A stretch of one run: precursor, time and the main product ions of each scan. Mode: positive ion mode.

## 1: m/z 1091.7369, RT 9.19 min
BEGIN PEAKS
577.3361; 100.0
578.3342; 37.7
409.1478; 37.0
579.3323; 34.2
240.9588; 16.2
580.3347; 16.0
411.1465; 15.9
537.4097; 10.2
242.9567; 9.7
410.1872; 7.5
412.1389; 7.1
306.8981; 6.8
577.4885; 6.7
379.4029; 6.3
168.9362; 6.0
437.8677; 5.4
195.9930; 5.3
579.8536; 5.3
274.2480; 5.2
241.9596; 5.1
170.9340; 5.0
226.9489; 4.9
290.2392; 4.9
391.8428; 4.9
255.8273; 4.8
313.0894; 4.8
581.3447; 4.8
455.8952; 4.7
158.9655; 4.4
224.9332; 4.4
577.0581; 4.3
344.3687; 4.2
410.1403; 4.2
430.9197; 4.2
369.2184; 4.1
573.4922; 4.1
END PEAKS

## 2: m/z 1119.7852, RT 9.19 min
BEGIN PEAKS
537.3959; 100.0
538.3990; 36.3
539.3925; 14.6
536.8768; 8.0
438.8803; 7.0
496.2415; 7.0
442.4944; 6.9
189.0398; 6.7
263.1110; 6.7
543.8885; 6.5
226.9506; 6.2
380.7921; 6.0
112.0197; 5.9
531.3709; 5.9
536.4296; 5.9
851.5579; 5.9
245.8324; 5.8
307.8942; 5.8
355.8419; 5.6
407.2137; 5.6
540.4019; 5.6
444.8629; 5.5
535.6738; 5.5
238.9136; 5.4
539.4462; 5.4
579.3457; 5.4
237.1572; 5.1
454.4515; 5.1
376.0107; 4.9
430.9366; 4.9
568.7027; 4.9
582.6990; 4.9
582.7375; 4.9
325.8296; 4.8
531.2195; 4.8
767.4511; 4.8
END PEAKS

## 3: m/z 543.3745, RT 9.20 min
BEGIN PEAKS
234.9568; 100.0
162.9371; 85.3
240.9487; 85.3
331.1113; 80.7
540.3827; 80.7
180.9489; 79.8
208.9696; 76.1
216.9855; 76.1
164.9288; 72.5
405.1459; 69.7
509.1469; 58.7
331.1379; 56.9
516.2629; 56.9
329.1149; 54.2
332.1370; 54.2
252.9699; 51.4
264.0388; 51.4
340.9750; 49.5
233.0097; 48.6
172.8993; 47.7
154.8349; 45.9
190.9660; 45.9
222.9708; 45.9
403.1455; 45.9
168.9339; 44.9
403.1161; 44.9
212.1609; 44.0
260.0181; 44.0
119.0836; 43.1
186.9471; 43.1
220.9933; 42.2
185.0092; 40.4
276.0577; 40.4
283.2567; 40.4
400.1606; 40.4
234.9846; 39.5
END PEAKS

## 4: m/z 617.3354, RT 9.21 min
BEGIN PEAKS
240.9582; 100.0
329.1125; 59.6
242.9575; 56.7
230.9988; 49.4
577.3398; 34.9
331.1072; 34.3
182.9401; 32.4
579.3216; 32.1
181.0270; 31.1
410.1490; 29.8
222.9523; 25.0
289.0711; 25.0
168.9386; 22.1
140.0092; 19.9
578.3451; 19.9
409.1502; 19.2
99.9044; 18.9
271.0542; 18.3
193.9729; 17.6
529.2773; 17.6
572.6451; 17.6
186.9458; 17.3
357.1541; 17.3
172.8313; 17.0
233.0186; 17.0
222.9754; 16.7
333.1310; 16.7
195.9377; 16.3
222.9971; 16.3
236.9899; 16.3
159.0335; 16.0
162.9347; 16.0
165.0990; 16.0
261.2494; 16.0
301.0787; 16.0
411.1414; 15.7
END PEAKS

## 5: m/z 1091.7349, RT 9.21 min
BEGIN PEAKS
577.3401; 100.0
579.3353; 35.3
409.1463; 29.9
578.3412; 27.7
240.9618; 22.0
242.9578; 16.6
580.3355; 10.1
411.1505; 9.8
226.9542; 6.8
410.1432; 6.1
581.3330; 5.7
412.1434; 5.5
481.8809; 5.0
544.3790; 4.9
95.0842; 4.5
306.9037; 4.4
576.7627; 4.2
425.1298; 4.0
188.9471; 3.9
365.2638; 3.9
551.6238; 3.8
577.2360; 3.8
681.6818; 3.8
243.2279; 3.7
243.9361; 3.7
413.1478; 3.7
346.7889; 3.6
392.4622; 3.6
409.3096; 3.5
165.1885; 3.4
834.9954; 3.4
170.9343; 3.4
724.7488; 3.4
158.9632; 3.3
298.8610; 3.3
386.3511; 3.2
END PEAKS

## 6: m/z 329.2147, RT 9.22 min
BEGIN PEAKS
134.9434; 100.0
162.9373; 94.6
180.9493; 81.0
116.9299; 76.8
144.9385; 62.5
164.9348; 62.5
136.9399; 47.6
148.9433; 47.0
182.9431; 43.5
208.9810; 41.1
216.0356; 33.3
218.9989; 33.3
170.9525; 32.7
101.9099; 31.5
166.9275; 31.5
120.9390; 30.3
178.9389; 30.3
204.9655; 30.3
179.9402; 29.2
153.0255; 28.6
196.9810; 28.6
113.9578; 28.0
118.9236; 28.0
122.9332; 28.0
165.9363; 28.0
182.8659; 28.0
202.9720; 28.0
178.9975; 27.4
220.9901; 27.4
116.9517; 26.8
120.9609; 26.8
196.9251; 26.8
224.9784; 26.8
122.9206; 26.2
133.9992; 26.2
251.0750; 26.2
END PEAKS

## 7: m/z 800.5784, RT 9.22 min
BEGIN PEAKS
329.1162; 100.0
543.3754; 93.0
459.7729; 55.7
544.8694; 54.4
544.3730; 50.6
509.1571; 43.0
544.3602; 43.0
749.3707; 41.8
543.2698; 39.2
752.3432; 39.2
537.3925; 38.6
291.0880; 37.4
677.3430; 36.7
204.9569; 36.1
188.9663; 35.4
249.9755; 35.4
405.1501; 35.4
180.9559; 34.8
799.0328; 34.8
313.0533; 33.5
376.2043; 33.5
543.8751; 33.5
373.6839; 32.9
288.1548; 32.3
340.9540; 32.3
234.9546; 31.6
252.9644; 31.0
275.0830; 31.0
403.1513; 31.0
155.8619; 30.4
162.9503; 30.4
275.0533; 30.4
242.9145; 29.7
381.4688; 29.7
274.0706; 29.1
375.6756; 29.1
END PEAKS

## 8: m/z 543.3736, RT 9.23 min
BEGIN PEAKS
231.0013; 100.0
162.9360; 93.8
180.9493; 66.9
541.3984; 66.2
540.3890; 60.8
222.9734; 58.4
234.9558; 57.7
134.9384; 56.2
245.0188; 56.2
220.9936; 54.6
219.0002; 53.1
329.0939; 53.1
182.9456; 49.2
382.8496; 48.5
196.9305; 46.9
133.0355; 45.4
332.1019; 43.8
326.0813; 42.3
331.1129; 42.3
235.9666; 41.5
224.0031; 40.0
247.0073; 39.2
275.8987; 38.5
144.9363; 37.7
332.1399; 37.7
436.8524; 37.7
204.9653; 36.9
289.0829; 36.9
158.9831; 36.2
186.9449; 36.2
216.9867; 36.2
249.9627; 36.2
380.8079; 36.2
136.9364; 35.4
222.9952; 35.4
224.9915; 35.4
END PEAKS

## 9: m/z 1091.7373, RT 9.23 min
BEGIN PEAKS
577.3361; 100.0
579.3352; 51.7
578.3409; 37.7
409.1464; 28.8
240.9619; 26.6
580.3373; 24.8
242.9623; 18.2
411.1480; 14.5
226.9516; 7.5
537.3969; 7.3
250.0854; 5.2
581.3350; 5.1
410.1510; 4.8
235.0259; 4.6
355.9699; 4.6
578.8651; 4.6
224.2206; 4.5
238.9015; 4.1
580.4293; 4.0
196.9529; 3.9
174.9438; 3.7
308.9010; 3.6
579.4600; 3.6
317.8605; 3.5
412.1536; 3.5
530.0875; 3.5
168.9415; 3.4
252.8724; 3.3
572.1827; 3.3
582.4064; 3.3
696.6500; 3.3
301.7578; 3.2
374.9196; 3.2
488.5925; 3.2
325.8837; 3.1
334.8695; 3.1
END PEAKS

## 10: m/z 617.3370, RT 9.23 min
BEGIN PEAKS
240.9587; 100.0
409.1540; 56.5
168.9384; 54.5
242.9578; 52.1
329.1092; 48.6
218.9949; 40.7
577.3369; 39.6
180.9484; 29.3
245.0090; 29.0
410.1606; 29.0
411.1496; 28.3
580.3602; 27.2
202.9628; 26.9
248.0219; 24.8
578.3295; 24.8
331.1131; 24.1
421.1594; 22.8
216.9859; 22.4
241.9587; 21.4
235.0045; 19.7
157.0018; 18.6
222.9642; 18.3
230.9993; 18.3
162.9402; 17.9
163.0034; 17.9
282.1220; 17.9
291.0720; 17.9
310.3228; 17.9
178.9434; 17.6
570.3160; 17.6
117.8897; 17.2
151.0150; 17.2
571.9875; 17.2
134.9430; 16.9
164.9498; 16.9
183.0327; 16.9
END PEAKS

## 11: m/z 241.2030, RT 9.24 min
BEGIN PEAKS
123.1181; 100.0
225.1255; 40.0
226.1799; 36.2
208.0972; 35.2
105.0048; 33.3
END PEAKS

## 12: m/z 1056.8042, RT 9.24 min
BEGIN PEAKS
537.3967; 100.0
538.3999; 94.1
539.3992; 46.8
540.3994; 13.8
541.4018; 2.6
END PEAKS

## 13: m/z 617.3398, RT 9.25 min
BEGIN PEAKS
240.9613; 100.0
242.9564; 34.9
579.3335; 32.2
411.1505; 29.7
577.3401; 26.0
162.9401; 25.1
578.3414; 24.9
196.9467; 21.6
182.9423; 21.4
409.1494; 20.8
168.9799; 16.8
327.0804; 16.8
572.6383; 16.8
191.9568; 16.2
122.9761; 15.9
98.9594; 15.4
302.0891; 15.4
329.1203; 15.4
333.1242; 14.9
220.9898; 14.6
167.0402; 14.3
169.0345; 14.1
277.0596; 14.1
98.9752; 13.5
140.0558; 13.5
263.0492; 13.5
291.0700; 13.5
206.9727; 13.2
217.0482; 13.2
220.0066; 13.2
231.0004; 13.2
140.9807; 13.0
301.0798; 13.0
409.0922; 13.0
118.9268; 12.7
458.1912; 12.7
END PEAKS

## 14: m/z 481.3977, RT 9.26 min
BEGIN PEAKS
140.1453; 100.0
123.1171; 97.8
481.4038; 78.9
139.0026; 66.7
283.2657; 52.2
138.9322; 43.3
194.2301; 41.1
192.8595; 37.8
219.1086; 37.8
316.2720; 36.7
462.8945; 36.7
342.2660; 35.5
347.8188; 33.3
228.0359; 28.9
233.1100; 26.7
338.9125; 24.4
319.2006; 5.6
END PEAKS

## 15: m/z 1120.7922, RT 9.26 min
BEGIN PEAKS
537.3961; 100.0
538.3950; 41.4
539.4022; 22.2
609.2913; 18.1
480.2378; 14.4
360.8446; 13.3
529.4586; 13.1
603.5347; 13.1
234.9612; 12.8
537.2309; 12.5
540.3662; 12.5
96.9149; 12.2
499.6825; 11.9
439.1172; 11.7
537.1981; 11.4
490.8683; 11.1
521.7473; 10.8
536.6591; 10.6
775.7811; 10.6
239.2332; 10.0
530.7363; 10.0
226.9582; 9.7
336.8236; 9.7
606.9278; 9.2
510.8442; 8.9
272.9373; 8.6
418.1575; 8.6
460.8671; 8.6
469.7151; 8.6
557.0012; 8.6
489.4671; 8.3
607.3184; 8.3
1024.5808; 8.3
336.7542; 8.1
467.2725; 8.1
608.3325; 8.1
END PEAKS

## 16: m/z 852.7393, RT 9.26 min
BEGIN PEAKS
143.0171; 100.0
537.4060; 51.7
261.8723; 48.3
312.0353; 48.3
414.7094; 46.6
340.2061; 45.7
330.0928; 44.0
226.9585; 41.4
321.3066; 40.5
107.8544; 38.8
330.2194; 38.8
257.2486; 37.1
267.0313; 37.1
306.8991; 36.2
333.9951; 36.2
679.2082; 34.5
115.0179; 33.6
232.9034; 33.6
329.1064; 33.6
362.9080; 31.9
576.3401; 31.9
807.9977; 31.9
537.8262; 31.0
233.0097; 29.3
329.1967; 29.3
329.2292; 29.3
361.8888; 25.0
370.8793; 24.1
401.1351; 24.1
221.2378; 22.4
242.9167; 22.4
340.3944; 22.4
513.2447; 20.7
380.8923; 18.1
582.7652; 18.1
538.4218; 17.2
END PEAKS

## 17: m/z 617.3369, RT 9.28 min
BEGIN PEAKS
240.9610; 100.0
180.9459; 89.5
222.9463; 87.1
218.9996; 79.8
409.1438; 75.0
579.3429; 65.3
222.9900; 62.9
580.3033; 54.1
220.9715; 53.2
162.9362; 52.4
216.9818; 51.6
233.0085; 44.4
400.1394; 39.5
146.9409; 38.7
178.9480; 38.7
580.3369; 38.7
218.9643; 37.9
234.9674; 36.3
363.7845; 36.3
186.9411; 35.5
268.0960; 35.5
235.0083; 34.7
329.1038; 34.7
179.0369; 33.9
542.5585; 33.9
164.9553; 33.1
241.1179; 33.1
252.9731; 33.1
331.1149; 33.1
164.9271; 32.3
275.0405; 32.3
393.2223; 32.3
615.1686; 32.3
162.9598; 31.4
189.8915; 31.4
230.9939; 31.4
END PEAKS

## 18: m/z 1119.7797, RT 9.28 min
BEGIN PEAKS
537.3935; 100.0
538.3990; 28.8
539.3949; 15.9
600.3512; 12.6
535.5533; 12.3
176.8572; 12.1
381.1916; 12.1
329.1282; 11.8
285.1347; 11.6
436.1446; 11.6
218.9231; 10.3
541.3724; 10.3
438.1961; 9.8
517.7003; 9.5
540.3916; 9.5
109.0566; 9.0
233.0128; 8.7
529.2481; 8.7
364.7911; 8.5
537.8448; 8.5
593.3592; 8.5
609.3162; 8.5
296.6997; 8.2
329.8254; 8.2
358.7910; 8.2
424.3381; 8.0
426.8303; 8.0
607.2860; 8.0
346.7878; 7.7
605.7469; 7.7
659.4571; 7.5
331.8454; 7.2
544.7535; 7.2
687.7886; 7.2
239.0517; 6.9
551.4912; 6.9
END PEAKS

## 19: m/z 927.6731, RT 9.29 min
BEGIN PEAKS
537.3839; 100.0
923.9766; 58.7
243.9447; 46.4
346.0729; 45.4
678.9595; 41.2
352.8667; 40.2
618.6785; 38.1
925.0417; 36.1
122.9673; 34.0
537.4203; 34.0
538.3712; 34.0
353.1883; 33.0
320.8510; 30.9
413.3812; 30.9
769.6956; 28.9
391.8107; 27.8
392.7883; 27.8
924.9993; 27.8
538.4081; 25.8
530.6364; 21.7
807.5196; 20.6
542.1321; 17.5
781.5906; 17.5
837.7324; 16.5
242.9168; 14.4
538.0987; 14.4
537.6049; 7.2
203.8238; 5.2
564.0317; 5.2
END PEAKS

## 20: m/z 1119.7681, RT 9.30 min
BEGIN PEAKS
537.3950; 100.0
538.3993; 39.0
264.9221; 22.5
270.9293; 19.9
329.2353; 19.1
108.9301; 18.2
347.2223; 17.8
141.0802; 16.9
460.8425; 16.9
971.5952; 16.9
217.8088; 16.5
249.9752; 16.5
554.0097; 16.5
539.3965; 15.7
887.5086; 15.3
180.8875; 14.4
216.9344; 14.0
460.8040; 14.0
357.1461; 13.6
602.5732; 13.1
607.3558; 13.1
853.9062; 13.1
913.6082; 13.1
640.7489; 12.3
216.9842; 11.4
603.5605; 11.4
850.4318; 11.4
386.1863; 10.2
607.3166; 9.7
446.8636; 8.5
405.1121; 7.6
359.9990; 7.2
537.5090; 6.4
433.3236; 5.5
531.1830; 5.5
537.4582; 5.5
END PEAKS

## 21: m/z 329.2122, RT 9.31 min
BEGIN PEAKS
162.9337; 100.0
216.9869; 70.5
204.9784; 57.6
134.9404; 48.9
253.9749; 47.5
116.9279; 43.9
158.9688; 39.6
252.9655; 39.6
302.0482; 39.6
232.0188; 37.4
237.8996; 36.0
287.0541; 36.0
232.9981; 34.5
166.9426; 33.1
197.0479; 33.1
230.9999; 33.1
327.3835; 33.1
134.9592; 31.7
208.9783; 31.7
295.1664; 31.7
164.9333; 30.9
220.9816; 30.9
245.1340; 30.9
104.9150; 30.2
180.9482; 30.2
206.9761; 30.2
190.9603; 29.5
197.0925; 29.5
156.9943; 28.8
222.9735; 28.8
254.8669; 28.8
111.9187; 28.1
146.9333; 28.1
176.9899; 28.1
120.9783; 27.3
148.9553; 27.3
END PEAKS

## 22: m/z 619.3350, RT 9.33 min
BEGIN PEAKS
240.9615; 100.0
242.9575; 47.0
218.9999; 32.7
409.1528; 27.7
233.0038; 26.2
577.3395; 25.7
384.8492; 25.2
403.1389; 25.2
197.0083; 24.3
182.9389; 23.8
170.9416; 22.3
245.0175; 22.3
579.3238; 22.3
225.0016; 21.8
331.1081; 21.8
333.1138; 21.8
367.9836; 21.8
146.0881; 20.8
154.9459; 20.8
180.9756; 20.8
386.1700; 20.8
161.9350; 20.3
351.9103; 20.3
402.1445; 20.3
420.7951; 20.3
435.8039; 20.3
265.0221; 19.8
129.9950; 19.3
192.9398; 19.3
222.9447; 19.3
167.0375; 18.8
174.9277; 18.8
116.9298; 18.3
204.9620; 18.3
204.9848; 18.3
412.1417; 18.3
END PEAKS

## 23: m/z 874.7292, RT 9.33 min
BEGIN PEAKS
537.3977; 100.0
539.4055; 35.3
193.0449; 24.4
226.9613; 17.1
292.0047; 16.7
537.4534; 15.1
576.7705; 15.1
600.3854; 15.1
356.8258; 13.2
583.7172; 13.2
538.3574; 12.8
661.6209; 12.8
242.9448; 12.4
543.4258; 12.4
794.5753; 12.4
449.4026; 12.0
408.9340; 10.9
462.7749; 10.5
684.6085; 10.1
599.3472; 9.7
652.7179; 9.7
542.1924; 9.3
333.1047; 8.9
621.7020; 8.9
208.8756; 8.5
450.8094; 8.5
514.6753; 8.5
538.3983; 8.5
541.3965; 8.5
537.8265; 7.8
541.0576; 7.0
538.0942; 4.7
605.4924; 4.7
END PEAKS

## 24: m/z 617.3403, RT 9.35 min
BEGIN PEAKS
347.1361; 100.0
385.1727; 93.4
577.3413; 92.3
329.1015; 91.2
182.9427; 90.1
240.9639; 86.8
218.9819; 83.5
435.8327; 78.0
275.0193; 73.6
212.9742; 61.5
247.0098; 58.3
342.7706; 57.1
356.1304; 57.1
148.9622; 56.1
217.9875; 54.9
241.1332; 52.7
188.9464; 51.7
188.9683; 51.7
220.9824; 51.7
150.9461; 50.5
245.0124; 50.5
331.2183; 49.4
403.1767; 49.4
250.9637; 48.3
142.9275; 47.2
160.9537; 47.2
222.9908; 47.2
232.9599; 47.2
241.9622; 47.2
475.7950; 47.2
178.2175; 46.1
179.0182; 46.1
170.9337; 45.0
224.9477; 45.0
226.9971; 45.0
333.1990; 45.0
END PEAKS

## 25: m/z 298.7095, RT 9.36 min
BEGIN PEAKS
144.9629; 100.0
110.9792; 51.9
198.9758; 50.9
223.9131; 50.9
182.9891; 47.2
129.9859; 46.2
180.9813; 43.4
216.9786; 43.4
128.9843; 42.5
142.1267; 42.5
147.0020; 41.5
234.9903; 41.5
126.9563; 40.6
252.9960; 40.6
236.9882; 38.7
140.9168; 37.7
201.0047; 37.7
253.1471; 35.8
194.8936; 34.9
155.8340; 34.0
218.9819; 34.0
219.9869; 34.0
219.8338; 33.0
158.9275; 31.1
176.9339; 31.1
213.8843; 30.2
259.8600; 29.2
237.0280; 28.3
218.9112; 27.4
162.9750; 13.2
269.3193; 4.7
END PEAKS

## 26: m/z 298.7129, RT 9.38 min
BEGIN PEAKS
158.9268; 100.0
216.9862; 63.1
128.9866; 54.6
144.9658; 53.9
234.9967; 49.2
155.8889; 44.6
113.9066; 40.8
127.9519; 40.8
133.1387; 40.0
232.9281; 39.2
173.9474; 38.5
207.1621; 36.9
110.9731; 36.2
217.9937; 36.2
214.2690; 33.8
166.9682; 33.1
140.9171; 32.3
156.1076; 32.3
253.0027; 31.5
126.9587; 27.7
197.8643; 26.9
200.9727; 26.1
196.8605; 25.4
200.9981; 24.6
239.0305; 22.3
240.0223; 20.8
167.8772; 17.7
162.9742; 16.9
152.9015; 16.1
276.8546; 13.8
182.9928; 11.5
END PEAKS

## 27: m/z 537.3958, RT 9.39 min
BEGIN PEAKS
537.3973; 100.0
144.9606; 19.3
480.2340; 16.3
145.0148; 13.4
486.7591; 13.2
235.1171; 12.5
396.9611; 12.3
441.3393; 12.3
217.0027; 11.8
153.9294; 11.3
417.1859; 11.1
217.9849; 10.9
295.9908; 10.9
287.3068; 10.6
427.9910; 10.6
498.7404; 10.6
320.9190; 10.4
374.2603; 10.4
364.7914; 9.9
515.6920; 9.9
184.0111; 9.7
282.9011; 9.7
330.8204; 9.7
433.1284; 9.7
490.3003; 9.7
213.0936; 9.4
230.8761; 9.4
390.7992; 9.4
411.1710; 9.4
140.9170; 9.2
240.9636; 9.2
379.1391; 9.2
333.3120; 9.0
461.2522; 9.0
250.9104; 8.7
214.9156; 8.5
END PEAKS

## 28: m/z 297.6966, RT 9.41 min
BEGIN PEAKS
216.9875; 100.0
162.9737; 74.2
158.9309; 46.2
146.9989; 42.4
198.9997; 40.9
174.8962; 39.4
126.9520; 34.8
144.9626; 34.8
220.9776; 34.1
165.9666; 33.3
232.9195; 33.3
140.9171; 32.6
250.9482; 29.5
259.8892; 29.5
177.8619; 28.0
198.9754; 28.0
115.0052; 27.3
176.9398; 27.3
218.9733; 26.5
186.9249; 25.8
210.9953; 25.8
180.9837; 24.2
235.0103; 24.2
165.0014; 23.5
170.9261; 23.5
254.0095; 22.7
177.9389; 21.2
255.2576; 21.2
214.9220; 20.5
170.9677; 15.1
221.8691; 14.4
END PEAKS

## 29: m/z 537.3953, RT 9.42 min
BEGIN PEAKS
537.3979; 100.0
234.9993; 27.4
216.9872; 24.7
363.7526; 21.9
443.1431; 21.2
188.9193; 20.8
358.2824; 19.1
183.0054; 18.1
500.7602; 18.1
373.3560; 17.4
346.7658; 17.0
369.2173; 17.0
447.3090; 17.0
149.0693; 16.7
376.2805; 16.3
209.8808; 16.0
371.2937; 16.0
299.8829; 15.6
438.7590; 15.6
447.7469; 15.6
323.8528; 15.3
202.9752; 14.9
325.9945; 14.9
419.2208; 14.9
451.8201; 14.9
201.1786; 14.6
252.8941; 14.6
335.8275; 14.6
394.2533; 14.6
252.9352; 14.2
328.3020; 14.2
447.7090; 14.2
184.1650; 13.9
344.8782; 13.9
466.3226; 13.9
162.9167; 13.5
END PEAKS

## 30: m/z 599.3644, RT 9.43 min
BEGIN PEAKS
385.1682; 100.0
403.1924; 98.5
198.9758; 62.6
234.9942; 47.3
233.1254; 45.8
507.0014; 45.8
162.9706; 45.0
437.2470; 39.7
214.9207; 36.6
403.3389; 36.6
460.2012; 35.9
387.1642; 34.4
491.9541; 32.8
599.3673; 32.8
131.9128; 32.1
514.4904; 31.3
198.9996; 29.8
289.1313; 29.0
346.8140; 29.0
392.7451; 29.0
489.7186; 28.2
216.9840; 27.5
147.1292; 26.7
425.7416; 26.7
386.8275; 26.0
388.1595; 26.0
439.3262; 26.0
144.9597; 25.2
451.3168; 25.2
472.2509; 25.2
456.7536; 24.4
180.9810; 22.1
522.9942; 22.1
367.8654; 20.6
389.1679; 19.8
421.1996; 19.8
END PEAKS

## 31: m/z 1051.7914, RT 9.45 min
BEGIN PEAKS
537.3954; 100.0
538.3972; 84.5
539.4003; 22.1
807.7914; 9.7
851.2086; 9.2
129.0551; 8.5
529.1248; 8.3
508.8673; 8.1
420.0485; 7.3
428.9631; 7.3
268.9408; 6.7
369.1874; 6.7
535.6548; 6.7
922.0110; 6.6
468.0175; 6.4
536.5858; 6.4
538.6901; 6.4
527.3408; 6.2
162.0845; 6.0
465.2531; 6.0
539.1013; 6.0
540.4023; 6.0
215.9122; 5.9
368.3083; 5.9
537.2838; 5.9
636.3624; 5.9
706.0836; 5.7
352.0784; 5.5
674.2746; 5.5
931.2450; 5.5
381.4295; 5.2
535.9313; 5.2
541.4189; 5.2
541.6088; 5.2
411.7724; 5.0
683.6300; 5.0
END PEAKS

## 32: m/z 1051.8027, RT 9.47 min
BEGIN PEAKS
537.3961; 100.0
538.3972; 42.9
539.4006; 13.3
354.3525; 8.5
389.2074; 8.4
479.8892; 7.8
678.9698; 7.8
821.5495; 7.4
123.9470; 6.6
540.4065; 6.3
855.9937; 6.3
887.3824; 6.3
205.0817; 6.2
513.9575; 5.9
842.1161; 5.9
470.3539; 5.5
475.8343; 5.5
538.3478; 5.5
775.6872; 5.5
541.1686; 5.4
517.6052; 5.2
855.7550; 5.1
385.1655; 4.9
369.2216; 4.7
388.2260; 4.7
448.3786; 4.4
543.1150; 4.4
543.3840; 4.4
500.9915; 4.0
337.0612; 3.8
756.7198; 3.8
848.1044; 3.6
538.0895; 3.3
538.5513; 3.3
870.6071; 3.3
547.4557; 2.8
END PEAKS

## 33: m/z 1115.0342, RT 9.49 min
BEGIN PEAKS
194.0358; 100.0
176.0219; 19.6
196.0336; 19.6
137.9815; 16.0
634.8172; 14.7
204.0229; 13.0
192.0208; 12.8
195.0391; 12.5
114.9753; 12.2
1005.4892; 11.7
474.8410; 11.4
738.6691; 11.4
149.0037; 11.1
154.0924; 11.1
153.9418; 10.9
202.0151; 10.9
193.8949; 9.8
973.4250; 9.8
278.8816; 9.5
970.5832; 9.5
116.0706; 9.2
152.9851; 9.2
175.2096; 8.7
165.1472; 7.6
206.0292; 7.6
892.8816; 6.8
921.9941; 6.5
1088.2339; 6.5
943.9882; 5.2
882.4572; 4.9
201.9925; 4.6
869.2165; 4.3
187.2189; 2.4
END PEAKS

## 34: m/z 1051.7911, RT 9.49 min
BEGIN PEAKS
537.3981; 100.0
538.4025; 50.2
378.3567; 30.6
513.9263; 25.9
675.2674; 21.2
540.4146; 19.7
823.2053; 19.7
541.3820; 18.7
397.1871; 17.6
699.6254; 17.6
537.4484; 17.1
839.5947; 17.1
897.5859; 15.5
132.9137; 14.5
894.5416; 14.0
854.9756; 13.5
646.6915; 13.0
844.1799; 13.0
539.4203; 12.4
660.7308; 12.4
271.2043; 11.4
538.2422; 10.9
809.5801; 9.3
450.8604; 7.8
537.6099; 7.3
531.7330; 6.7
539.1476; 6.7
540.6784; 6.7
538.3254; 6.2
541.0348; 6.2
538.6810; 5.2
233.2014; 2.6
280.0161; 2.6
366.8394; 2.6
684.9838; 2.6
END PEAKS

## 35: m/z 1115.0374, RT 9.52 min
BEGIN PEAKS
194.0348; 100.0
196.0336; 30.4
195.0430; 20.2
117.9522; 15.1
194.0612; 14.2
151.0098; 12.4
899.0287; 11.8
171.0093; 11.6
109.0130; 10.8
703.5844; 10.5
148.9672; 10.2
176.0061; 9.7
195.9608; 9.4
832.9069; 9.1
832.6714; 8.6
1109.1525; 8.6
113.0711; 7.5
894.4403; 7.5
761.5513; 7.0
881.4996; 7.0
193.9530; 5.4
857.4331; 4.8
195.0078; 4.3
192.0149; 3.5
887.3593; 3.2
194.8299; 2.4
END PEAKS

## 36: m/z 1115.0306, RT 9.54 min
BEGIN PEAKS
194.0347; 100.0
196.0310; 29.3
192.0219; 15.6
813.6505; 14.9
202.0121; 12.7
944.9598; 12.7
135.9967; 12.5
738.5981; 12.5
151.0024; 12.0
1084.0679; 10.3
951.2720; 10.1
1106.4490; 9.9
176.0244; 9.6
205.0303; 9.6
908.3741; 9.6
177.0319; 9.4
193.9640; 9.4
195.0271; 9.4
114.0977; 9.1
177.0081; 9.1
106.0309; 8.9
940.4379; 8.9
178.1033; 7.7
820.9904; 7.5
855.5278; 7.2
842.6301; 6.5
275.1250; 6.2
329.2039; 6.2
907.4086; 3.6
705.8716; 2.9
END PEAKS

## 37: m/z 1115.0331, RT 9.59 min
BEGIN PEAKS
194.0333; 100.0
196.0354; 72.2
913.0479; 24.8
669.0652; 19.6
202.0208; 19.3
916.4488; 17.4
206.0378; 17.0
204.0270; 16.7
1009.7482; 15.6
192.0149; 14.8
195.0375; 14.8
178.0265; 14.4
1002.3497; 14.1
770.4308; 13.0
221.9936; 12.6
539.3881; 12.2
356.1384; 11.1
1079.0095; 11.1
197.0363; 10.4
922.0002; 10.4
1014.9661; 10.0
841.5163; 8.9
1011.8932; 8.1
922.0471; 7.4
1030.9370; 7.4
206.8556; 6.3
134.9498; 4.8
743.6323; 4.8
END PEAKS

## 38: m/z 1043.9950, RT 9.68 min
BEGIN PEAKS
122.9985; 100.0
610.0894; 60.2
141.0074; 53.8
881.3035; 47.3
129.0594; 45.2
95.9611; 43.0
754.9355; 40.9
1005.9998; 40.9
124.9962; 39.8
152.9923; 39.8
678.8190; 36.5
837.5130; 36.5
926.5611; 35.5
777.5170; 34.4
921.9868; 34.4
943.9257; 34.4
770.2032; 29.0
628.7183; 28.0
882.6807; 26.9
194.0359; 25.8
943.2838; 22.6
683.3326; 19.4
129.9768; 12.9
943.9869; 9.7
504.4898; 5.4
627.6408; 5.4
END PEAKS

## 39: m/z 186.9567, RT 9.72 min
BEGIN PEAKS
100.9373; 100.0
130.9955; 55.2
100.9673; 46.9
130.9590; 45.8
146.9626; 39.6
113.9617; 38.5
128.9601; 38.5
116.9277; 36.5
134.9405; 31.2
104.9496; 27.1
170.0658; 26.0
126.9676; 14.6
END PEAKS

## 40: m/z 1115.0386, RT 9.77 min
BEGIN PEAKS
194.0350; 100.0
196.0329; 55.3
202.0120; 22.4
195.0398; 21.9
172.9667; 21.5
662.6241; 21.5
204.0255; 19.6
859.1171; 18.7
924.8837; 16.9
146.9962; 15.5
871.4406; 15.5
176.0269; 15.1
833.5607; 14.2
197.0668; 13.2
739.6204; 11.9
922.8451; 11.9
980.4593; 11.9
196.0734; 11.0
841.4399; 10.5
667.0888; 8.2
786.8961; 7.3
760.9133; 2.3
END PEAKS

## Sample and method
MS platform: maXis
Run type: standard
Material: natural product library compound MLS001048998
Method: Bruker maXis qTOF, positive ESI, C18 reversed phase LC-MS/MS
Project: NIH Natural Products Library
Accession: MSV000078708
